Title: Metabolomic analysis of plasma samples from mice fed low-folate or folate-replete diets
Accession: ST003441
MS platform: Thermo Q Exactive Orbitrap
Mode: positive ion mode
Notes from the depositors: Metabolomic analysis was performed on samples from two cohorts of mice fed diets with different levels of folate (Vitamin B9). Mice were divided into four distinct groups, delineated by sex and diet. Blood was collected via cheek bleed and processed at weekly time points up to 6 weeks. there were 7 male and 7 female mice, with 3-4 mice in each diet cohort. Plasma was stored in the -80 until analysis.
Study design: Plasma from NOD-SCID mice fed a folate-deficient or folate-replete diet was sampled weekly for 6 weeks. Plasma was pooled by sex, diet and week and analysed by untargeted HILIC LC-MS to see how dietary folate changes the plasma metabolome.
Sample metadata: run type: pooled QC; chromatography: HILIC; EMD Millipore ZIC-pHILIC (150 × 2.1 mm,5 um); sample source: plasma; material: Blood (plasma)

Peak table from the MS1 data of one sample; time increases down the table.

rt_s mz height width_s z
256 127.112 3.9e4 23 -
257 84.056 1.0e5 19 -
257 336.147 4.4e4 6 -
258 261.121 2.1e5 142 -
258 277.180 5.9e4 188 -
258 428.275 4.6e4 16 -
258 86.096 4.3e4 11 -
258 486.280 4.2e4 8 -
258 903.818 4.1e4 8 -
258 271.118 3.8e4 12 -
259 182.085 1.4e5 15 -
260 116.115 6.6e4 36 -
260 370.354 5.1e4 11 -
260 180.077 4.9e4 10 -
260 123.080 4.6e4 19 -
260 517.904 4.5e4 8 -
260 212.115 4.4e4 11 -
260 205.109 4.4e4 34 -
260 388.196 4.2e4 36 -
260 279.232 4.1e4 31 -
262 212.016 1.1e5 8 -
262 257.165 7.4e4 201 -
262 848.767 5.2e4 46 -
262 300.928 5.0e4 11 -
262 192.888 4.7e4 16 -
262 188.092 4.7e4 16 -
262 143.107 4.5e4 18 -
262 280.121 4.3e4 23 -
263 293.175 4.6e4 33 -
264 176.083 6.3e4 19 -
264 71.085 5.4e4 27 -
264 105.074 4.7e4 18 -
264 273.134 4.6e4 7 -
264 211.144 4.2e4 41 -
264 141.102 3.9e4 17 -
265 136.062 1.7e5 28 -
265 164.092 7.5e4 33 -
265 194.137 3.7e4 33 -
266 126.066 2.4e5 40 -
266 271.092 5.5e4 19 -
266 236.916 4.5e4 10 -
266 165.077 3.8e4 13 -
268 390.964 4.5e4 35 -
268 181.122 4.1e4 36 -
269 198.149 4.1e4 15 -
270 538.014 5.3e4 10 -
270 173.081 5.2e4 37 -
270 406.222 5.2e4 57 -
270 132.066 4.9e4 17 -
270 168.077 4.8e4 54 -
270 169.072 4.5e4 18 -
270 237.123 4.2e4 17 -
270 308.197 4.0e4 24 -
271 217.118 9.4e4 23 -
271 331.002 8.2e4 237 -
271 120.056 5.8e4 99 -
271 127.075 4.9e4 45 -
271 95.085 4.6e4 33 -
271 287.221 4.5e4 10 -
271 184.073 4.2e4 13 -
271 135.081 4.1e4 21 -
272 111.092 2.8e5 8 -
272 110.071 2.6e5 8 -
272 101.071 2.6e5 5 -
272 140.082 2.3e5 40 -
272 115.087 2.2e5 11 -
272 128.082 2.0e5 8 -
272 97.076 1.8e5 6 -
272 122.071 1.7e5 16 -
272 138.103 1.5e5 6 -
272 137.082 1.5e5 7 -
272 142.098 1.4e5 7 -
272 202.108 9.4e4 35 -
272 163.098 8.8e4 7 -
272 184.097 8.4e4 31 -
272 87.055 8.1e4 23 -
272 127.087 6.9e4 238 -
272 515.988 6.8e4 65 -
272 482.405 5.8e4 19 -
272 280.121 5.6e4 5 -
272 254.175 5.2e4 29 -
272 167.045 4.3e4 44 -
272 901.803 4.3e4 19 -
272 211.097 4.2e4 15 -
272 153.128 4.0e4 11 -
272 316.069 3.9e4 7 -
272 242.158 3.8e4 22 -
274 220.056 6.6e4 23 -
274 331.201 5.3e4 41 -
274 110.060 4.8e4 11 -
274 115.123 4.5e4 19 -
275 150.121 5.5e4 134 -
275 199.108 4.7e4 27 -
275 207.088 4.7e4 38 -
275 247.227 4.3e4 11 -
276 176.084 1.2e5 21 -
276 221.121 1.2e5 25 -
276 131.090 1.0e5 27 -
276 176.102 5.3e4 7 -
276 223.096 4.7e4 47 -
276 170.093 4.2e4 8 -
276 177.099 3.9e4 5 -
277 171.077 1.4e5 46 -
277 190.117 7.1e4 73 -
277 452.321 6.4e4 101 -
277 140.071 6.0e4 92 -
277 186.076 4.9e4 15 -
277 468.389 4.1e4 17 -
277 248.151 3.9e4 6 -
279 325.154 1.8e5 15 -
279 212.081 1.4e5 42 -
279 135.107 7.3e4 56 -
279 171.100 6.8e4 46 -
279 254.140 5.3e4 113 -
279 251.185 5.0e4 15 -
279 296.149 4.4e4 19 -
279 394.046 4.3e4 27 -
279 428.275 4.3e4 23 -
279 234.149 4.1e4 8 -
279 238.118 4.1e4 12 -
279 169.061 3.8e4 8 -
280 166.073 2.3e5 21 -
280 198.074 1.3e5 13 -
280 132.102 4.6e4 16 -
281 176.085 1.0e5 19 -
281 131.034 1.0e5 23 -
281 177.089 6.1e4 16 -
281 596.878 5.0e4 46 -
281 144.077 4.8e4 8 -
281 113.133 4.2e4 10 -
281 392.960 4.1e4 13 -
281 181.086 3.8e4 10 -
282 242.100 1.7e5 25 -
282 166.975 5.8e4 67 -
282 118.082 5.5e4 16 -
282 426.883 4.5e4 46 -
282 129.139 4.1e4 10 -
282 258.153 4.0e4 16 -
282 300.928 4.0e4 21 -
283 115.063 8.5e4 16 -
283 165.077 5.1e4 12 -
283 71.085 4.7e4 19 -
283 169.072 4.6e4 11 -
283 114.062 4.6e4 10 -
283 235.169 4.4e4 8 -
285 328.173 9.5e4 13 -
285 148.087 6.9e4 115 -
285 196.108 4.8e4 19 -
285 316.069 4.3e4 11 -
285 448.350 4.1e4 21 -
285 279.232 4.0e4 23 -
285 277.095 3.8e4 11 -
286 243.149 9.2e4 195 -
286 261.160 6.0e4 37 -
286 156.110 4.1e4 34 -
286 117.066 4.1e4 51 -
287 119.082 6.0e4 8 -
287 513.945 5.4e4 12 -
288 116.034 4.4e4 8 -
288 209.154 4.2e4 17 -
288 205.108 4.0e4 8 -
289 536.166 6.1e4 112 -
289 249.123 4.6e4 10 -
289 313.143 4.0e4 25 -
291 237.087 5.9e4 16 -
291 71.085 5.6e4 13 -
292 112.051 2.1e5 21 -
292 159.121 1.1e5 16 -
292 273.134 5.1e4 29 -
292 438.378 5.0e4 37 -
292 437.170 4.5e4 7 -
292 194.137 4.3e4 37 -
292 186.113 4.1e4 7 -
292 243.134 4.1e4 10 -
292 163.042 3.8e4 8 -
293 144.138 7.7e4 21 -
293 135.107 6.0e4 12 -
293 304.248 5.5e4 67 -
293 157.085 4.3e4 13 -
293 123.081 4.0e4 11 -
294 165.102 8.7e4 83 -
294 149.081 7.5e4 12 -
294 518.901 6.7e4 195 -
294 171.063 6.6e4 14 -
294 207.088 4.5e4 63 -
294 110.060 4.5e4 11 -
295 212.178 2.0e5 40 -
295 353.207 1.4e5 221 -
295 167.101 9.1e4 183 -
295 181.053 8.3e4 19 -
295 98.060 7.3e4 85 -
295 113.060 7.1e4 35 -
295 186.149 6.5e4 88 -
295 212.073 6.5e4 13 -
295 298.114 5.1e4 17 -
295 88.039 4.6e4 7 -
295 182.081 4.4e4 23 -
295 231.134 4.3e4 10 -
295 230.118 4.2e4 18 -
295 234.149 4.1e4 7 -
297 166.079 1.0e5 12 -
297 146.118 8.6e4 19 -
297 332.185 7.2e4 63 -
297 137.106 5.2e4 27 -
297 182.118 4.8e4 54 -
297 125.036 4.0e4 15 -
297 132.066 3.9e4 8 -
298 111.081 3.1e5 8 -
298 91.054 7.1e4 29 -
298 248.164 6.1e4 62 -
298 130.032 6.0e4 189 -
298 578.866 4.6e4 8 -
298 130.123 4.5e4 27 -
298 424.186 4.4e4 12 -
298 116.115 4.3e4 11 -
299 190.086 1.5e5 19 -
299 297.160 1.1e5 21 -
299 144.081 8.0e4 17 -
299 262.144 6.6e4 100 -
299 93.070 6.6e4 28 -
299 288.144 6.5e4 79 -
299 212.115 6.1e4 41 -
299 215.139 6.0e4 54 -
299 149.027 5.9e4 7 -
299 331.201 5.7e4 16 -
299 175.116 4.8e4 11 -
299 113.132 4.5e4 8 -
299 135.143 4.2e4 16 -
299 198.149 4.0e4 10 -
300 103.054 2.4e5 21 -
300 212.082 1.7e5 40 -
300 107.049 6.0e4 14 -
300 280.121 5.7e4 53 -
300 154.061 4.8e4 28 -
300 414.245 4.2e4 17 -
300 168.077 4.0e4 6 -
301 131.049 2.6e5 19 -
301 548.297 1.3e5 24 -
301 138.055 1.2e5 43 -
301 166.081 1.1e5 11 -
301 404.218 1.1e5 19 -
301 120.076 8.0e4 12 -
301 192.888 7.1e4 16 -
301 244.133 6.7e4 74 -
301 120.116 5.2e4 13 -
301 235.169 5.1e4 63 -
301 89.071 5.0e4 7 -
301 124.112 4.7e4 6 -
303 210.050 2.1e5 19 -
303 413.137 1.8e5 23 1
303 811.602 6.5e4 11 -
303 120.046 5.9e4 19 -
303 166.030 5.7e4 17 -
303 232.118 5.3e4 18 -
303 211.108 4.9e4 52 -
303 318.170 4.9e4 41 -
303 217.140 4.3e4 7 -
304 111.081 2.9e5 12 -
304 229.155 2.1e5 25 -
304 366.210 1.1e5 207 -
304 253.180 5.6e4 198 -
304 138.091 5.4e4 21 -
304 254.175 5.4e4 40 -
305 168.150 1.4e5 57 -
305 158.090 1.2e5 18 -
305 120.076 1.1e5 16 -
305 220.077 9.9e4 14 -
305 199.116 8.3e4 19 -
305 207.113 8.0e4 28 -
305 283.165 6.6e4 73 -
305 120.115 6.0e4 18 -
305 145.979 5.9e4 94 -
305 135.117 5.8e4 64 -
305 406.222 5.7e4 31 -
305 300.144 5.6e4 39 -
305 266.139 5.0e4 29 -
305 125.084 3.8e4 10 -
305 318.155 3.7e4 7 -
306 277.199 1.3e5 71 -
306 120.086 1.1e5 11 -
306 159.113 7.2e4 248 -
306 176.121 6.4e4 10 -
306 134.071 6.2e4 136 -
306 194.886 6.0e4 30 -
306 319.166 5.7e4 87 -
306 121.078 5.5e4 14 -
306 578.867 4.5e4 7 -
306 812.613 4.1e4 8 -
306 240.171 3.8e4 13 -
307 212.112 1.0e5 68 -
307 244.064 7.8e4 19 -
307 252.997 7.4e4 41 -
307 90.055 5.9e4 54 -
307 135.107 5.9e4 22 -
307 152.107 5.6e4 47 -
307 234.185 5.5e4 58 -
307 258.153 4.9e4 18 -
307 127.075 4.7e4 8 -
307 71.085 4.7e4 19 -
307 196.170 4.6e4 23 -
307 156.110 4.5e4 31 -
307 182.118 4.2e4 34 -
307 185.117 4.0e4 22 -
309 448.350 6.6e4 33 -
309 396.168 6.0e4 29 -
309 328.202 5.1e4 27 -
309 182.048 3.8e4 10 -
310 212.011 1.6e5 34 -
310 151.087 8.1e4 183 -
310 246.134 6.5e4 56 -
310 154.098 5.8e4 43 -
310 318.300 5.6e4 42 -
310 227.200 4.8e4 34 -
310 110.060 4.1e4 10 -
311 170.081 5.6e4 39 -
311 209.129 5.0e4 14 -
311 293.174 4.4e4 13 -
311 197.154 4.1e4 6 -
311 326.844 3.8e4 8 -
312 160.097 1.5e5 44 -
312 103.087 1.5e5 15 -
312 336.180 7.8e4 48 -
312 211.097 5.9e4 48 -
312 153.102 5.8e4 18 -
312 199.097 5.0e4 27 -
312 144.976 4.5e4 10 -
312 170.093 4.3e4 17 -
312 243.134 4.3e4 16 -
312 111.092 4.1e4 10 -
312 258.081 4.0e4 8 -
314 124.112 6.0e4 25 -
314 209.154 5.4e4 7 -
314 438.179 5.2e4 28 -
314 149.020 5.1e4 17 -
314 783.571 4.8e4 19 -
314 141.102 3.9e4 47 -
315 125.060 2.1e5 24 -
315 189.073 1.8e5 16 -
315 212.109 1.6e5 96 -
315 140.082 1.6e5 162 -
315 141.066 1.4e5 25 -
315 422.184 7.4e4 44 -
315 212.116 5.9e4 18 -
315 139.098 5.6e4 8 -
315 149.082 5.2e4 29 -
315 150.066 4.2e4 8 -
315 184.133 3.9e4 13 -
316 212.076 7.4e4 25 -
316 308.091 4.8e4 17 -
316 223.096 4.8e4 17 -
316 105.074 4.6e4 23 -
316 212.059 3.9e4 17 -
317 220.133 6.2e4 39 -
317 255.134 4.9e4 21 -
317 184.108 4.7e4 5 -
317 157.084 4.4e4 37 -
318 132.066 7.4e4 24 -
318 71.085 5.0e4 29 -
318 390.964 4.9e4 29 -
318 140.046 4.5e4 8 -
318 248.151 4.1e4 6 -
318 184.097 3.8e4 15 -
320 312.128 6.2e4 11 -
320 100.039 5.8e4 155 -
320 165.091 4.3e4 10 -
320 202.108 4.2e4 17 -
320 513.946 4.2e4 34 -
321 212.079 7.0e4 8 -
321 137.106 6.2e4 65 -
321 188.092 4.6e4 16 -
321 381.880 4.4e4 10 -
321 194.137 4.2e4 12 -
321 95.086 4.1e4 23 -
321 181.122 4.1e4 25 -
321 143.107 4.0e4 8 -
322 212.014 1.9e5 15 -
322 358.162 5.7e4 37 -
322 275.104 5.3e4 21 -
322 277.095 5.0e4 35 -
322 224.128 4.5e4 33 -
322 198.149 4.4e4 35 -
322 258.153 4.1e4 15 -
322 113.133 4.1e4 15 -
323 250.988 1.4e5 197 -
323 228.098 9.5e4 16 -
323 237.124 8.6e4 27 -
323 120.066 7.5e4 19 -
323 397.915 6.7e4 17 -
323 124.076 5.0e4 161 -
323 439.185 4.8e4 8 -
323 212.118 4.3e4 8 -
324 415.211 4.5e4 15 -
324 127.106 4.3e4 29 -
324 293.174 4.1e4 30 -
324 201.087 4.0e4 11 -
324 410.183 3.9e4 8 -
326 159.028 5.6e4 17 -
326 294.155 5.2e4 12 -
326 212.062 4.2e4 28 -
327 421.173 7.8e4 60 -
